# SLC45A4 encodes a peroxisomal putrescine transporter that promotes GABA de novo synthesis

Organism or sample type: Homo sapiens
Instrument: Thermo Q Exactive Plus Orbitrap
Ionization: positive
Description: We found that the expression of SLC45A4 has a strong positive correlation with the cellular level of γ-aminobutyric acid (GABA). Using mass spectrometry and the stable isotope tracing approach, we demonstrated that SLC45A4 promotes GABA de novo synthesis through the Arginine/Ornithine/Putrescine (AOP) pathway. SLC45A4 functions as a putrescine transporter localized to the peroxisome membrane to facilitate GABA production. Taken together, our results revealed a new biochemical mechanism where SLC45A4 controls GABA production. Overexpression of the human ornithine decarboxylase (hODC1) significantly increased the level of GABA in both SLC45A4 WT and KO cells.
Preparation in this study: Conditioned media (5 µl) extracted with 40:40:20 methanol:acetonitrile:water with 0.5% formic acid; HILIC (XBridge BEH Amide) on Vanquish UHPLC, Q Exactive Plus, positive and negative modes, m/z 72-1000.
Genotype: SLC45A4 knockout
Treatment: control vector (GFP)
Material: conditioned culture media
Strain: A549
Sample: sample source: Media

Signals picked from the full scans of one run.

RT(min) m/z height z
8.77 180.049 6.6e4 -
8.77 169.058 5.8e4 -
8.77 291.950 1.6e5 -
8.77 207.998 7.3e4 -
8.77 111.017 7.3e4 -
8.77 333.060 6.7e4 -
8.77 178.059 6.2e4 -
8.77 181.139 6.0e4 -
8.77 227.034 5.5e4 -
8.77 268.011 5.4e4 -
8.77 392.264 3.9e4 -
8.77 584.356 3.9e4 -
8.77 351.032 3.8e4 -
8.78 217.107 1.2e5 -
8.78 383.041 1.0e5 -
8.78 171.076 9.8e4 -
8.78 355.042 4.8e4 -
8.78 131.034 4.6e4 -
8.78 214.006 2.0e5 -
8.78 224.128 1.8e5 -
8.78 133.097 9.5e4 -
8.78 140.057 7.1e4 -
8.78 170.042 7.1e4 -
8.78 379.076 5.8e4 -
8.78 394.087 4.8e4 -
8.78 158.067 4.3e4 -
8.79 313.931 1.3e5 -
8.79 221.139 9.8e4 -
8.79 248.170 6.1e4 -
8.79 227.089 4.2e4 -
8.79 200.023 1.9e5 -
8.79 117.066 7.5e4 -
8.81 113.054 3.9e4 -
8.82 206.129 4.6e4 -
8.82 265.177 9.0e4 -
8.82 111.067 6.7e4 -
8.82 225.072 5.0e4 -
8.82 124.097 4.1e4 -
8.84 217.107 1.2e5 -
8.85 481.317 3.7e4 -
